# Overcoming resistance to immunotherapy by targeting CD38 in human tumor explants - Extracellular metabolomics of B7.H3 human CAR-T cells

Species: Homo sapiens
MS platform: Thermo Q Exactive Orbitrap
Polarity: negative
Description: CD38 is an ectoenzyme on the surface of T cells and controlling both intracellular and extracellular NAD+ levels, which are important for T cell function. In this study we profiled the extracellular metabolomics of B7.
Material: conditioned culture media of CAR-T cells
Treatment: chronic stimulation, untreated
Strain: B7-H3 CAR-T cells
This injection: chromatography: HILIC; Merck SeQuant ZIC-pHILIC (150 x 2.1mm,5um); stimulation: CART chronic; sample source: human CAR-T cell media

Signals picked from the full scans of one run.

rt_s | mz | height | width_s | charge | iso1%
928 | 336.898 | 7.7e5 | 119 | 1 | 24
928 | 137.940 | 4.0e5 | 101 | - | -
928 | 260.873 | 3.2e5 | 19 | - | -
928 | 474.842 | 2.5e5 | 88 | 1 | 48
929 | 94.993 | 4.7e5 | 8 | - | -
929 | 197.958 | 2.7e5 | 200 | - | -
929 | 396.865 | 2.6e5 | 97 | 1 | 33
931 | 242.961 | 3.1e5 | 202 | - | -
934 | 96.969 | 1.5e6 | 28 | - | -
939 | 94.993 | 4.5e5 | 19 | - | -
941 | 135.030 | 9.1e5 | 5 | - | -
950 | 292.891 | 3.9e5 | 159 | - | -
953 | 407.902 | 2.5e5 | 121 | - | -
954 | 411.089 | 2.4e5 | 117 | - | -
955 | 170.997 | 3.4e5 | 161 | - | -
957 | 94.993 | 4.9e5 | 15 | - | -
960 | 96.970 | 8.4e5 | 6 | - | -
960 | 113.024 | 6.9e5 | 36 | - | -
960 | 310.902 | 4.5e5 | 163 | - | -
964 | 406.902 | 1.0e6 | 137 | - | -
964 | 328.925 | 6.2e5 | 168 | - | -
969 | 484.879 | 5.0e5 | 120 | 1 | 28
971 | 94.993 | 5.0e5 | 14 | - | -
979 | 314.886 | 2.5e5 | 168 | - | -
980 | 250.947 | 3.9e5 | 176 | - | -
984 | 94.993 | 4.9e5 | 7 | - | -
992 | 89.024 | 2.4e6 | 61 | - | -
992 | 270.007 | 5.2e5 | 19 | 1 | 14
997 | 113.024 | 5.9e5 | 10 | - | -
1003 | 320.895 | 3.3e5 | 167 | - | -
1004 | 94.993 | 5.7e5 | 7 | - | -
1004 | 135.945 | 5.2e5 | 30 | - | -
1008 | 172.970 | 4.0e5 | 191 | - | -
1018 | 154.959 | 2.6e5 | 166 | - | -
1021 | 113.024 | 5.6e5 | 25 | - | -
1026 | 94.993 | 5.6e5 | 23 | - | -
1032 | 116.928 | 1.4e6 | 52 | - | -
1032 | 94.993 | 5.9e5 | 20 | - | -
1032 | 313.931 | 2.7e5 | 36 | - | -
1033 | 204.913 | 2.5e5 | 94 | - | -
1038 | 96.969 | 7.7e5 | 17 | - | -
1039 | 310.877 | 3.4e5 | 34 | - | -
1039 | 416.841 | 2.6e5 | 18 | - | -
1043 | 144.975 | 2.1e6 | 6 | - | -
1043 | 96.988 | 5.0e5 | 4 | - | -
1045 | 130.087 | 7.1e5 | 23 | - | -
1048 | 100.982 | 2.4e5 | 6 | - | -
1049 | 244.905 | 4.3e5 | 62 | - | -
1049 | 266.928 | 3.8e5 | 15 | - | -
1052 | 182.923 | 5.1e5 | 8 | - | -
1052 | 134.985 | 2.9e5 | 9 | - | -
1054 | 372.893 | 3.3e5 | 10 | - | -
1055 | 190.943 | 1.3e6 | 32 | - | -
1055 | 123.970 | 8.1e5 | 6 | - | -
1055 | 449.860 | 7.6e5 | 24 | - | -
1055 | 482.870 | 5.3e5 | 30 | - | -
1055 | 162.904 | 3.7e5 | 8 | - | -
1055 | 120.972 | 3.6e5 | 32 | - | -
1055 | 162.983 | 2.9e5 | 10 | - | -
1056 | 917.701 | 1.0e6 | 29 | - | -
1056 | 810.072 | 1.0e6 | 24 | - | -
1056 | 384.875 | 8.8e5 | 26 | - | -
1056 | 188.930 | 6.2e5 | 10 | - | -
1056 | 360.892 | 4.1e5 | 31 | - | -
1056 | 229.023 | 3.7e5 | 8 | - | -
1057 | 162.952 | 2.1e6 | 21 | - | -
1057 | 352.862 | 7.7e5 | 25 | - | -
1057 | 141.981 | 6.6e5 | 9 | - | -
1057 | 145.979 | 6.0e5 | 24 | - | -
1057 | 206.967 | 4.2e5 | 10 | - | -
1059 | 951.692 | 1.6e6 | 17 | - | -
1059 | 228.922 | 1.3e6 | 11 | - | -
1059 | 286.890 | 1.1e6 | 23 | - | -
1059 | 830.738 | 1.1e6 | 18 | - | -
1059 | 923.364 | 9.5e5 | 16 | - | -
1059 | 402.883 | 8.3e5 | 29 | - | -
1059 | 162.951 | 8.0e5 | 10 | - | -
1059 | 979.677 | 4.5e5 | 9 | - | -
1059 | 378.903 | 3.9e5 | 11 | - | -
1059 | 168.973 | 3.0e5 | 10 | - | -
1060 | 296.907 | 2.4e6 | 30 | - | -
1060 | 508.834 | 2.3e6 | 24 | - | -
1060 | 134.973 | 2.2e6 | 17 | - | -
1060 | 845.394 | 1.3e6 | 5 | - | -
1060 | 183.983 | 1.2e6 | 23 | - | -
1060 | 180.926 | 9.4e5 | 16 | - | -
1060 | 780.761 | 9.0e5 | 13 | - | -
1060 | 931.358 | 8.6e5 | 17 | - | -
1060 | 242.944 | 6.4e5 | 18 | - | -
1060 | 727.780 | 5.2e5 | 7 | - | -
1061 | 966.014 | 2.8e6 | 10 | - | -
1061 | 277.924 | 2.3e6 | 28 | - | -
1061 | 979.344 | 2.1e6 | 5 | - | -
1061 | 754.753 | 2.1e6 | 6 | - | -
1061 | 768.083 | 2.0e6 | 5 | - | -
1061 | 732.427 | 2.0e6 | 17 | - | -
1061 | 932.695 | 1.9e6 | 21 | - | -
1061 | 825.395 | 1.8e6 | 20 | - | -
1061 | 692.783 | 1.7e6 | 23 | - | -
1061 | 91.639 | 1.6e6 | 24 | - | -
